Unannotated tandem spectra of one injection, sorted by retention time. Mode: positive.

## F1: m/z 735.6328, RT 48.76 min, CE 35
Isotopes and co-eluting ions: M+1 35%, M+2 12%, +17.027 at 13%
729.7424,75.1
725.9633,100.0
717.6064,95.5
689.2707,54.2

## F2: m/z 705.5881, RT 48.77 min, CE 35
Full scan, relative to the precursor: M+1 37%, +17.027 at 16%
687.1723,100.0
643.7902,61.2
616.1105,35.4
384.8833,35.4

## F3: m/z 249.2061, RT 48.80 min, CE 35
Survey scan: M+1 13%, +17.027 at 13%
231.1583,13.9
206.7912,2.3
202.9066,2.6
193.0759,4.1
190.8319,3.9
175.0536,12.6
173.0103,100.0
116.9875,15.0
114.8848,36.4
100.9883,4.8

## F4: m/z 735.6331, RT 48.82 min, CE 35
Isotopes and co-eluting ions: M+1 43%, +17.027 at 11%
699.1507,100.0
561.3541,92.3
503.3347,84.7
320.1823,92.4

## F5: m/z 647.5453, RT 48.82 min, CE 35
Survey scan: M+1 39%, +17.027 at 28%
629.0822,100.0
618.4223,56.7
605.9019,40.0
592.9659,29.9
565.6991,53.4

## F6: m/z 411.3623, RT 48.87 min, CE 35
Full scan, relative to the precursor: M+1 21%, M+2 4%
393.3687,100.0
385.7032,4.8
382.8936,9.1
371.0826,6.9
353.3721,4.4
213.1559,4.1
197.1390,11.4
190.9742,5.3
184.9734,7.6
140.9293,4.7

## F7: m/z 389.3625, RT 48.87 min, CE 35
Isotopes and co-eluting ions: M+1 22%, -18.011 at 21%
379.9904,12.5
372.4256,11.2
371.1985,100.0
361.1366,17.3
348.0160,24.8
345.6588,15.2
317.2659,9.0
313.1535,59.3
300.3242,11.1
254.9213,70.3

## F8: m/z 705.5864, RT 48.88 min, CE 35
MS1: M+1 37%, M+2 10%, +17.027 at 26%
670.0153,100.0
529.3890,93.2

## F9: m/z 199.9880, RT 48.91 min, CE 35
182.0151,4.7
158.9361,100.0
82.9212,2.0

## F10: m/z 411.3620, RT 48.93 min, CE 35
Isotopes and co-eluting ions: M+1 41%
409.1093,8.4
393.4058,100.0
383.4491,16.1
370.2982,8.4
352.9714,12.5
267.1260,8.8
253.2355,8.1
203.0896,16.9
201.1766,7.8
197.0281,8.8

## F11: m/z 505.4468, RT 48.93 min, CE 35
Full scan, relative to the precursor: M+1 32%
497.0591,29.5
487.2673,100.0
483.5884,31.2
467.4674,16.3
460.0593,16.4
447.4799,19.7
406.8470,16.4
328.2026,18.0
309.0940,23.1
182.1287,16.4

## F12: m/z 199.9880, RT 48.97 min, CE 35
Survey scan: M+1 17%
182.0178,5.0
171.0170,2.6
158.9100,100.0
97.0383,2.6

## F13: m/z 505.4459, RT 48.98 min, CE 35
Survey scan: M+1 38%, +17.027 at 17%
485.3321,31.6
476.0537,26.4
464.2250,24.2
421.4106,13.8
370.2607,13.8
313.1146,100.0
273.0910,18.4
254.2122,14.9
175.0817,15.0
171.0524,17.2

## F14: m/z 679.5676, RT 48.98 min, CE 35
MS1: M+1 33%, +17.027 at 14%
623.2941,82.1
614.7173,88.1
607.5762,82.3
455.2974,70.3
313.2992,76.1
303.1699,100.0

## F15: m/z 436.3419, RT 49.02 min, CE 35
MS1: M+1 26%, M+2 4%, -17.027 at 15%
424.9706,4.2
420.2749,5.6
414.7750,10.2
412.7016,2.7
391.0362,100.0
377.3024,3.5
373.4135,3.9
253.2448,3.6
194.9469,3.0
148.9115,4.5

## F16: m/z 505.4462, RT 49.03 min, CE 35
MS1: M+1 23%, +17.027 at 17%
496.5531,53.9
493.9073,32.5
487.4253,85.8
470.4832,20.0
460.6784,23.1
458.8853,55.3
333.1570,18.5
313.1458,100.0
254.1890,18.5
239.2476,29.0

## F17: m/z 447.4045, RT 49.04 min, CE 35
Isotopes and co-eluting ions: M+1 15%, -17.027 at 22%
431.3371,17.4
429.4391,100.0
417.1140,18.9
412.4906,23.3
411.3073,58.2
401.0219,33.3
384.7130,20.3
313.0434,26.1
275.0331,27.6
254.9691,39.1

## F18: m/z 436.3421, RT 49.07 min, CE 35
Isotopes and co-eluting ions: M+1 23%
422.2312,2.7
419.3943,7.7
418.4176,14.3
417.4732,3.3
407.2662,3.5
391.2033,100.0
390.3778,13.7
331.8459,5.7
278.9356,2.6
148.8568,4.5

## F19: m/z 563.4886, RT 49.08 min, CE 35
548.9135,20.3
545.9681,77.0
536.1154,25.4
527.7994,32.9
503.3076,29.1
465.6984,22.8
370.8428,55.5
313.3510,35.1
312.6853,100.0
254.9061,21.7

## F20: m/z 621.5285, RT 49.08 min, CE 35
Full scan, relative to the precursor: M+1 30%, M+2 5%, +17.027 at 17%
609.6302,51.5
606.2813,45.8
604.3728,56.9
603.6605,68.8
590.6211,77.1
536.3655,88.7
464.9223,57.4
355.6805,57.4
327.0825,57.3
312.8339,100.0

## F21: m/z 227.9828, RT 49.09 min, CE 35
211.1429,2.2
210.1517,5.5
209.2379,11.7
207.2270,3.2
191.0546,2.5
186.9342,100.0

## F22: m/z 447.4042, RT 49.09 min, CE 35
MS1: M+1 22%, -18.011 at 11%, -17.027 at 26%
429.2979,89.4
428.3073,9.8
400.8411,17.2
377.3581,10.6
313.1659,100.0
307.2632,10.8
250.2018,9.6
231.1791,9.6
221.2096,13.5
195.1689,12.7

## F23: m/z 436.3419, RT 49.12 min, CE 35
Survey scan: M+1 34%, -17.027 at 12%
427.4476,10.2
419.1563,4.2
418.4065,10.4
417.7611,6.0
401.1586,4.8
391.0771,100.0
370.8407,3.9
349.0151,3.9
308.3211,4.5
283.1689,7.8

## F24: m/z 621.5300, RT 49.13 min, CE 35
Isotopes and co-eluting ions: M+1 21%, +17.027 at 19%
613.3052,25.3
605.3716,57.5
604.3116,100.0
603.4069,49.9
600.3134,87.0
416.3278,32.0
325.3798,39.1
313.3846,35.4
291.2336,39.1
282.0312,28.4

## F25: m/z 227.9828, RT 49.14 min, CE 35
210.2222,10.0
209.1319,13.3
197.1933,3.4
186.8899,100.0
168.9727,5.7

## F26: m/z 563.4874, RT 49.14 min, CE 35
553.9523,37.3
548.1286,22.3
545.8307,48.4
545.1302,40.7
524.1719,19.8
405.2061,24.8
370.9432,22.3
324.6860,42.3
313.2169,100.0
255.2244,33.7

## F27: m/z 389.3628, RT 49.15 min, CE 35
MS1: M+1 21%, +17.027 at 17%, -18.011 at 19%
380.1132,25.5
373.9446,21.2
371.0144,100.0
348.1964,17.9
343.1920,32.3
313.2141,52.4
273.1528,21.3
255.1139,71.3
137.1537,19.0
128.1412,22.5

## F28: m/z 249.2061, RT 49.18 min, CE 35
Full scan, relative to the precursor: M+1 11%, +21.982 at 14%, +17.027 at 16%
231.0927,8.6
221.0562,6.9
207.7740,4.7
203.0197,7.8
193.0284,4.4
174.9976,15.0
173.0379,100.0
116.9599,9.2
114.8982,35.0
106.9386,2.0

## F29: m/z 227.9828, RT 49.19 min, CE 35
211.1852,2.8
210.2057,11.3
209.1862,11.1
207.1588,3.3
186.9389,100.0
184.0577,3.1
183.1414,2.4
169.0351,2.0
95.0750,3.0

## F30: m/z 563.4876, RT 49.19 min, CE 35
547.8318,41.8
545.5302,100.0
518.4379,64.3
433.1259,55.6
389.3034,43.9
370.9963,90.2
327.3469,41.1
324.2985,49.7
271.1436,38.5
255.0854,67.0

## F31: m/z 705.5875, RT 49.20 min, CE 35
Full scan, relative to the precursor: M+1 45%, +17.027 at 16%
696.5545,36.7
687.2563,100.0
661.4214,24.7
591.4202,29.4

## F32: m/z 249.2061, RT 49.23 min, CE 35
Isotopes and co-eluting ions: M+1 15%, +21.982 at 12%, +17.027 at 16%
231.0543,19.3
213.0354,2.4
193.1671,3.8
174.8082,6.5
172.9993,100.0
116.9724,11.1
114.9375,26.0
100.9846,2.2

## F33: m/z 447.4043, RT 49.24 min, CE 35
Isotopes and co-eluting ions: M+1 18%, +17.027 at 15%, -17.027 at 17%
439.3558,13.3
437.0111,37.9
431.4951,15.2
429.3724,100.0
411.3783,11.3
393.7892,13.2
370.9236,11.4
313.2368,25.4
254.7912,10.4
198.1165,10.4

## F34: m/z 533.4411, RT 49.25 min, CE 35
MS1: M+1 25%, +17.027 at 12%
529.3575,85.6
516.1566,66.5
498.7277,44.7
495.6998,92.9
475.1434,92.8
457.5344,100.0
399.3714,100.0
347.3138,80.5
341.2083,56.8

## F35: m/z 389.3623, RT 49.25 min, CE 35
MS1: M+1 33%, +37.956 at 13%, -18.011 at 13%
372.7138,10.3
371.3047,41.7
365.8704,8.8
347.9828,22.7
343.1442,14.0
313.1524,100.0
267.2177,9.5
254.9290,83.9
203.2160,13.2
197.1753,22.7

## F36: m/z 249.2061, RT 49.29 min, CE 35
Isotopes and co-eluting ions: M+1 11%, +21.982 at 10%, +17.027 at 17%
231.0586,13.0
207.9774,5.4
203.0904,5.4
193.0765,3.0
178.8608,2.9
174.9286,14.8
172.9344,100.0
165.0220,4.4
116.9253,6.7
114.9384,34.9

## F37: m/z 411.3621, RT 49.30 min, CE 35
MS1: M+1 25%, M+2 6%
393.3670,100.0
353.0664,10.7
352.3416,6.5
271.3295,13.8
242.9276,9.6
225.2467,9.2
211.2433,10.3
199.2279,6.1
171.1967,6.5
157.1554,11.9

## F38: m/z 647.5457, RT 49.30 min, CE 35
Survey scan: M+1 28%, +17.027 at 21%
619.4977,93.6
612.3873,78.5
600.3743,64.1
572.8953,100.0
484.4639,85.5
459.4413,93.2
243.2365,78.6

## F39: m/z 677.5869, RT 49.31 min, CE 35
659.5920,86.7
651.6432,51.9
596.3501,100.0
561.1898,56.4
464.5342,30.2
427.1407,73.8

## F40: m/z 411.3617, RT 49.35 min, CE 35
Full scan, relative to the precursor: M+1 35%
393.4198,100.0
383.2137,9.6
351.3311,16.7
313.3558,7.6
199.1561,21.6
177.1201,13.1
172.8111,7.6
158.9166,7.1
157.0766,27.7
135.0352,8.1

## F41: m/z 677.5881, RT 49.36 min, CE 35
663.1336,38.1
659.3616,100.0
647.7742,23.6
619.4631,32.2
613.3184,35.8
564.5911,35.3
561.5663,35.3
518.9261,29.4
458.3090,52.9

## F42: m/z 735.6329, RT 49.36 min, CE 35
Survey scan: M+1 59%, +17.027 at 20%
689.7880,39.6
626.4047,100.0
582.7815,45.8
561.9384,39.8
444.8090,36.6

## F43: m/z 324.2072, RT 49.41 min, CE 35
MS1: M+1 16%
307.3333,3.3
269.1895,55.2
268.1299,100.0
212.1789,3.2

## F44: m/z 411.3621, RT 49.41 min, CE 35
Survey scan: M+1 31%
401.9592,8.7
393.4751,100.0
323.2828,8.7
283.0918,8.7
253.2725,9.1
213.1336,10.6
166.9717,7.9
163.2022,10.6
145.0351,7.1
121.1300,9.8

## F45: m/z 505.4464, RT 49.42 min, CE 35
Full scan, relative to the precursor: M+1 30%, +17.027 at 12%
489.0537,33.4
488.3708,21.7
486.9855,18.4
482.5515,88.7
470.4845,20.3
462.0004,23.9
371.6669,26.8
370.8254,46.8
313.1579,100.0
163.0448,31.7

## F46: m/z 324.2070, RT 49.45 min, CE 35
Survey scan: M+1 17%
268.1341,100.0
212.0909,3.1

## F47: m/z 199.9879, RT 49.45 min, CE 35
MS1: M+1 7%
182.0916,4.3
158.8864,100.0
107.9315,3.6
106.9471,2.6

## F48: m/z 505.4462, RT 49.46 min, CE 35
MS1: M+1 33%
488.2229,38.5
487.2031,23.4
486.3730,26.8
463.8308,40.0
458.8138,30.5
442.9149,40.3
370.9153,21.8
313.2453,100.0
310.0257,20.1
255.1797,37.1

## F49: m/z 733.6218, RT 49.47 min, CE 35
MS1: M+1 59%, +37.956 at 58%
729.8018,57.4
717.0530,26.5
691.3109,34.3
679.6284,30.3
503.1785,45.9
494.1967,30.4
484.7393,45.8
426.2466,38.2
369.4282,100.0

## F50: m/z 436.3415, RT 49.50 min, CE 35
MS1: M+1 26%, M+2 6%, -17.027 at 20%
422.6816,7.0
419.2910,9.4
418.3643,27.9
417.3983,10.1
393.2340,6.5
391.1031,100.0
390.1205,7.6
376.2388,8.1
356.8792,5.6
263.2912,6.3

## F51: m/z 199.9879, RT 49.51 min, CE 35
158.8442,100.0

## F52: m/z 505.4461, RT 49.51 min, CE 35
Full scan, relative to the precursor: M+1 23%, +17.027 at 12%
487.2287,12.6
477.7226,8.6
460.4567,10.2
399.0499,7.8
313.1454,100.0
310.2596,7.9
267.2775,17.4
254.7600,32.3
244.2099,11.8
223.0004,7.1

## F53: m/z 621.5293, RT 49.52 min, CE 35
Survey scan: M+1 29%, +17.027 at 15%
604.1010,100.0
603.3610,91.5
602.7343,63.3
593.5451,17.5
557.2144,23.4
515.5032,21.5
403.3588,17.6
291.3185,21.5
255.2551,21.5

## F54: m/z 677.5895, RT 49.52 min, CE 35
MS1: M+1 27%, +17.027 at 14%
660.1692,18.6
658.9232,100.0
642.0140,32.4
633.3417,42.3
613.0999,25.5
579.8248,24.0
483.3612,20.4
421.2636,32.5
369.1085,57.7

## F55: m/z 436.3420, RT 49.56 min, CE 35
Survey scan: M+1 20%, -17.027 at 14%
427.1657,8.6
418.3131,15.6
412.3110,2.8
395.1321,2.9
391.0499,100.0
387.3802,3.5
340.3586,2.9
294.3429,4.1
275.1294,2.7
257.3076,2.9

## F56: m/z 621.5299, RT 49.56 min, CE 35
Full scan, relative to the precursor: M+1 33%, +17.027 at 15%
608.8306,40.2
605.3666,34.4
604.2364,64.5
603.4526,100.0
566.6457,31.3
537.0662,25.2
487.0071,17.2
450.6931,34.6
371.0695,28.3
313.2063,23.5

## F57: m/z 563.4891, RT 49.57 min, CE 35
546.5970,63.9
545.2625,100.0
542.5988,37.1
517.0773,84.2
504.8748,39.0
472.2721,28.7
370.7138,36.9
324.3745,98.1
313.2145,49.3
255.2371,85.7

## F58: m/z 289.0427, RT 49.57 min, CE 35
271.2376,100.0
248.0585,40.6
245.9387,85.9
242.9875,28.9
239.1965,19.0
217.0984,16.4
215.0855,16.7
199.2337,16.2
171.0336,25.8
148.9805,13.8

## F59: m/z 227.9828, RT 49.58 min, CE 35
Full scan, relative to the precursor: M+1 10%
210.1255,8.8
209.1633,9.5
207.2640,5.4
186.9408,100.0
181.1200,2.1
82.8876,3.1

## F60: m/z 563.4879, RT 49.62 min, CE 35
545.0599,57.5
534.6574,30.2
517.3713,20.5
429.1681,24.7
369.2619,62.4
324.3284,24.7
313.1883,100.0
312.1609,53.4
307.3768,26.0
207.1449,21.9

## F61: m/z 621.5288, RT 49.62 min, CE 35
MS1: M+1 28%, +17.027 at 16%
612.4396,100.0
603.5198,99.1
602.6689,55.3
580.9851,51.6
557.9955,51.6
551.3138,99.4
523.1499,51.5
514.4011,70.3
370.9952,51.6
255.2097,55.2

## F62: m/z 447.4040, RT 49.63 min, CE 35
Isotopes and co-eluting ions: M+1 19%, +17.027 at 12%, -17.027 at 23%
438.9489,17.6
429.2407,95.4
413.7952,20.7
411.1302,17.5
410.0526,21.7
393.3687,21.7
341.3720,17.5
313.2776,100.0
299.9485,21.7
255.0757,93.0

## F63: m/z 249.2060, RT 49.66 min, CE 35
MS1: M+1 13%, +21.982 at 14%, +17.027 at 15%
231.0836,16.6
221.1654,4.3
212.9003,3.7
207.9913,3.8
192.9526,3.7
174.9244,9.6
173.0210,100.0
133.0652,3.6
117.0410,17.0
114.8726,43.9

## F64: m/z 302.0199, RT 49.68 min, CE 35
283.9913,4.0
283.1437,3.9
278.7405,32.0
260.9525,100.0
260.3273,12.5
255.0895,2.2

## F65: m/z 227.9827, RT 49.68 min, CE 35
211.1266,3.4
210.1546,7.7
209.1078,11.0
191.0311,3.1
186.9875,100.0
181.1626,2.1
135.1369,2.6
121.1315,2.0
108.9968,4.9

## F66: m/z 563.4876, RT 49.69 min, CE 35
549.1249,47.2
545.5369,100.0
542.0994,28.8
539.4704,39.9
521.6904,26.9
447.2375,38.6
432.1893,23.2
324.3213,55.5
313.2676,68.8
255.0689,34.7

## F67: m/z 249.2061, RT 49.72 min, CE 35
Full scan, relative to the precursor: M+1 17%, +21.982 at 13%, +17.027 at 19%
231.1017,10.8
221.1396,4.0
203.1565,5.1
189.1618,7.4
174.9938,8.0
172.9695,100.0
159.1676,2.8
116.9193,14.9
114.9043,29.7
100.8572,5.9

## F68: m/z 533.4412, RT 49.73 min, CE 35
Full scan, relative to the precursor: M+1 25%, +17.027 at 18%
524.2725,91.3
520.1250,33.2
517.8074,30.2
515.3387,100.0
492.0483,60.4
473.6993,80.9
458.4033,50.4
398.4009,46.9

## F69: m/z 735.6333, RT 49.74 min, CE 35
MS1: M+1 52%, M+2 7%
713.2045,99.9
712.4246,84.3
708.1703,84.2
679.9094,100.0
674.2819,84.3
349.3947,84.2

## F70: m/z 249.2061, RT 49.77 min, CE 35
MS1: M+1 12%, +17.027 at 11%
231.0786,11.9
203.2196,2.7
191.1081,3.1
189.1189,4.4
175.1578,6.1
173.0621,100.0
135.0497,2.1
117.0044,10.6
114.9585,33.2
101.0136,3.8

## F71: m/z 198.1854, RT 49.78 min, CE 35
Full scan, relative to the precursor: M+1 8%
128.0696,36.0
121.0431,62.4
114.0041,32.1
107.0349,72.0
99.9389,37.5
96.9762,76.5
95.0026,41.7
82.9580,100.0
80.9853,57.6
68.9113,42.3

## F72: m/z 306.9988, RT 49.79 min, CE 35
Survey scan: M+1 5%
289.1684,12.4
288.1263,2.2
283.7973,5.4
283.1639,3.0
265.8705,100.0

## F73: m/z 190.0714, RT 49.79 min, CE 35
172.1014,5.9
168.9226,3.3
148.9851,100.0

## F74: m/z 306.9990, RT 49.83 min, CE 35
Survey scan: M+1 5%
289.1075,11.3
288.1926,3.8
265.9200,100.0

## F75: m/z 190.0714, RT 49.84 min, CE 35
172.0787,7.8
166.8323,4.7
149.0057,100.0

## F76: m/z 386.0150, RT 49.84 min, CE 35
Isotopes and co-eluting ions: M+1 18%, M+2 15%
376.7553,7.9
371.0993,100.0
368.1719,41.9
355.0109,48.5
353.1298,71.8
350.1045,60.7
338.9847,9.5
338.0957,12.0
327.3582,6.6
324.3491,12.0

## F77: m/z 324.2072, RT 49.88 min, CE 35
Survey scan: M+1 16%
268.1596,100.0
212.1359,2.9

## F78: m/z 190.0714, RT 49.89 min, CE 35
172.1096,6.1
168.7922,3.3
148.9147,100.0

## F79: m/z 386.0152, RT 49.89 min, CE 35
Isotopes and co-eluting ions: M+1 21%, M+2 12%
371.1019,100.0
370.3557,23.4
367.8728,85.4
367.2440,15.4
355.0090,53.7
352.9724,85.6
349.9902,95.2
339.1293,19.2
327.2570,8.5
324.3929,7.2

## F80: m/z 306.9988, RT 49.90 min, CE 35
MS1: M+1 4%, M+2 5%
289.1701,2.6
265.8546,100.0

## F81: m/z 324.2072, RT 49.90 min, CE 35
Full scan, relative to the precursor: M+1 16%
307.1179,4.4
269.1598,43.8
268.1504,100.0
212.1166,4.0

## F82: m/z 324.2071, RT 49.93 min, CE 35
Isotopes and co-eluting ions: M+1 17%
268.1431,100.0
212.1528,3.8

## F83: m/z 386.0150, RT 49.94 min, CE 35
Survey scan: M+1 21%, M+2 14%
370.9442,100.0
367.9138,61.0
367.2186,33.5
356.8113,6.6
355.0787,46.9
353.0100,63.9
350.1044,81.5
339.0577,11.0
338.1686,9.1
327.3392,6.5

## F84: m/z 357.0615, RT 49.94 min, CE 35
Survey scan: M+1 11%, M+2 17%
341.0535,11.9
339.0466,100.0
325.0925,7.1
315.8963,3.6

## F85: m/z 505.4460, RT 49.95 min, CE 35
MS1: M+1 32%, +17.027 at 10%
487.3623,91.7
468.9802,32.8
463.6709,35.0
462.1430,34.9
313.1276,100.0
282.8449,44.8
255.2980,79.8
196.9629,34.9

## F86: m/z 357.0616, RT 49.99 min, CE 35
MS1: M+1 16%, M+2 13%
342.9776,3.2
341.1195,14.4
339.2005,100.0
338.4081,21.8
325.1729,12.8
316.0375,4.5
314.6744,2.4
311.2878,2.1

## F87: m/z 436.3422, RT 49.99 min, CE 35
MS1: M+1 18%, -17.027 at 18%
421.0663,7.2
420.3451,5.8
418.0450,24.3
405.4355,8.3
400.4031,6.6
399.6591,11.1
394.8037,4.9
390.9811,100.0
330.7045,7.0
167.7996,4.9

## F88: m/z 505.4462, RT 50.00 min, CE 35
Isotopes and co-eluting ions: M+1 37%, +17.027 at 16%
487.3388,100.0
477.5046,40.4
469.1069,38.0
463.9026,91.1
462.4425,73.6
447.3579,44.4
440.1544,25.7
401.1541,33.5
313.1404,56.0
254.9585,62.5

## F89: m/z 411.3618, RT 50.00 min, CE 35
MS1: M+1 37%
393.3683,100.0
382.0014,10.8
370.8873,8.7
370.2316,26.9
351.3044,8.5
295.3618,8.8
225.0696,7.4
187.1548,7.8
185.1826,5.9
169.0446,7.3

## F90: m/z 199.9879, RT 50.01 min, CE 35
176.8112,3.0
158.9084,100.0
100.0224,2.3

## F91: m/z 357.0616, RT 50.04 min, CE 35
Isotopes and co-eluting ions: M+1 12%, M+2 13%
341.1211,8.6
339.0556,100.0
325.1088,8.8
315.8643,2.9
311.2300,2.6

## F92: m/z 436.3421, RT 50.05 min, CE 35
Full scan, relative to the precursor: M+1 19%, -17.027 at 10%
427.1693,12.3
420.1861,4.7
419.0730,6.9
418.3566,20.3
417.7422,11.5
394.4641,11.5
391.0367,100.0
387.2850,7.6
371.8606,6.9
334.3832,10.5

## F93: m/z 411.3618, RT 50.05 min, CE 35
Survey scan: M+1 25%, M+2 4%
394.0935,15.3
393.3252,100.0
370.2163,8.0
327.2051,11.4
310.2466,11.7
271.1992,9.3
211.0528,8.0
163.2013,14.0
156.9070,8.3
149.1388,13.0

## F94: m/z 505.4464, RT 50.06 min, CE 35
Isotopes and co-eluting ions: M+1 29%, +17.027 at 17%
486.8398,50.8
481.9762,33.0
480.9149,30.8
464.9820,24.2
464.1306,30.5
462.3026,18.1
407.1207,26.8
313.1519,100.0
311.7570,19.8
255.1347,75.0

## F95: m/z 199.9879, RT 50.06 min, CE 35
182.0671,5.2
172.1405,2.9
158.8392,100.0

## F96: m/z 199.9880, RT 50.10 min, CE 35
182.0489,8.2
181.0531,2.5
158.8509,100.0
85.9285,2.2

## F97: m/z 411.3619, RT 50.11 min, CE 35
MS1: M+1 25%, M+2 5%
396.1350,18.0
393.3301,100.0
369.9153,30.6
367.2714,19.5
353.3766,19.5
243.2355,11.2
233.2924,8.4
189.2439,12.9
183.2070,10.0
141.0690,10.6

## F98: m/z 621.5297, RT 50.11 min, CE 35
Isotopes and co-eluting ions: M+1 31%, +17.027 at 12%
613.1263,40.0
606.8779,33.3
604.3865,35.5
603.1664,57.7
591.3356,56.6
578.6730,31.1
567.4720,35.5
532.8619,37.9
371.4120,37.8
312.6801,100.0

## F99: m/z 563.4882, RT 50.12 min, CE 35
546.4959,54.2
545.5943,100.0
535.7338,36.3
534.9637,23.2
521.8671,26.1
515.8878,21.8
514.9816,17.4
397.3455,17.6
196.9899,13.3
175.1718,53.7

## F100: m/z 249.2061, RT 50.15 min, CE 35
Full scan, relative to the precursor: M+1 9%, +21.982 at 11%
232.9903,2.8
231.0571,18.6
207.0780,2.6
203.1561,7.6
191.0329,4.3
174.9738,7.0
173.0197,100.0
116.8978,12.1
114.9229,36.4
100.9145,2.8

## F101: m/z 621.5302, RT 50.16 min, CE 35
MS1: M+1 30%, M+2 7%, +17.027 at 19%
606.7319,44.4
603.9219,26.2
602.6782,28.4
601.9540,30.5
601.3263,45.8
593.4766,22.2
579.3674,50.2
546.7430,34.9
491.5917,21.9
313.1567,100.0

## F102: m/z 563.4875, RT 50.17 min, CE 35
561.6381,41.4
554.5928,41.4
545.6157,76.0
544.9807,89.9
530.8248,99.9
517.1660,100.0
509.1055,48.3
500.0244,38.0
355.3284,48.3
267.3319,69.5

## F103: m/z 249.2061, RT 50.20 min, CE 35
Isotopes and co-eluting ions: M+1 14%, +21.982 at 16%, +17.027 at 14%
231.0951,15.5
206.9601,3.2
202.9886,2.3
193.1778,3.1
175.0024,6.1
172.9931,100.0
116.9751,14.7
114.9427,34.3
101.0285,4.0

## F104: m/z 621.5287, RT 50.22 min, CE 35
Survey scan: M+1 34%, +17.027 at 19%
607.6006,38.5
593.0792,54.3
575.1208,27.4
555.3410,18.2
552.1351,29.0
535.0412,27.2
457.7822,23.7
346.7039,20.0
312.7377,100.0
255.0212,18.2

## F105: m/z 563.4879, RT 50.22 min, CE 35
545.8931,43.0
544.9008,53.0
517.2113,68.8
419.1399,20.1
389.2842,25.8
371.0744,31.6
325.2600,37.2
324.3882,20.1
313.1858,100.0
255.0544,61.5

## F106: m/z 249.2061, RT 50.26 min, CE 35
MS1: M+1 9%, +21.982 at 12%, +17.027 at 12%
239.7972,3.3
233.0899,2.2
231.0713,15.3
207.8700,6.5
202.9090,2.8
174.9511,10.9
172.9648,100.0
117.0025,7.2
114.9512,37.1
101.1010,4.1

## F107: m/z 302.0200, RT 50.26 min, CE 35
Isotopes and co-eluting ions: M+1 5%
283.2559,4.0
278.8962,21.7
278.2521,4.3
260.8065,100.0

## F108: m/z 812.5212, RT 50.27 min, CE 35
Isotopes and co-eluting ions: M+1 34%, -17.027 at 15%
795.4544,100.0
781.6723,2.6
776.4097,4.2
769.4158,5.2
750.0234,5.2
729.9720,5.8
505.3757,3.2
319.2779,3.2

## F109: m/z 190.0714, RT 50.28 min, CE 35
172.0272,9.0
149.0192,100.0

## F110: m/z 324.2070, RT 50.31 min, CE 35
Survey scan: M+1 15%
268.1363,100.0
212.1392,2.7

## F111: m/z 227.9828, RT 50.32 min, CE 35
215.8050,4.3
210.0880,4.6
209.1174,6.2
207.2027,6.3
199.1430,2.4
186.8885,100.0
170.9156,2.1
167.2146,2.1

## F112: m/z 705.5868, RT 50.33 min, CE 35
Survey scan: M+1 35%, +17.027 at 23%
687.0091,100.0
651.6474,42.9
615.6500,75.0
592.6434,39.4
587.2534,85.8
583.9856,64.4
521.0710,42.9
369.1099,39.3

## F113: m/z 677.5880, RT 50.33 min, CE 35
659.6501,38.2
657.9623,32.3
648.2581,100.0
640.5716,26.5
618.9400,26.5
485.3179,26.5
369.3119,24.1
311.0387,85.2
309.0524,61.7
283.0217,35.4

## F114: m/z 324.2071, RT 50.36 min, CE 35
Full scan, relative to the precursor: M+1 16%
268.1360,100.0
212.1305,2.2

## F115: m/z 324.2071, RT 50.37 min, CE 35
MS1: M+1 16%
307.2795,4.5
269.2759,42.9
268.1858,100.0
212.1234,2.4

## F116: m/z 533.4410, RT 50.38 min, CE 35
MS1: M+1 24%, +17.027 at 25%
516.0891,30.1
514.4539,22.0
506.5666,20.0
505.4619,100.0
492.2704,22.2
490.3251,28.1
476.0880,42.1
445.3841,32.2
341.2637,18.1
319.3392,32.5

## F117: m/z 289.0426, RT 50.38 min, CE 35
271.2496,83.3
270.3015,68.8
260.3019,15.6
252.1476,7.8
248.0431,75.4
245.9406,100.0
243.1758,25.3
196.8934,8.4
190.2271,12.0
82.9708,7.2

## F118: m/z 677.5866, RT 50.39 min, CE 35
660.0347,90.5
658.9185,51.9
654.1557,100.0
652.6581,43.3
612.0622,48.2
521.6171,38.9
503.8021,47.2
311.3213,81.9
294.0833,48.0

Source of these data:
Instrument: LTQ-FT (Thermo Fisher Scientific)
Sample: a blank or control run
Data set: LC-MS analysis of parsley
Repository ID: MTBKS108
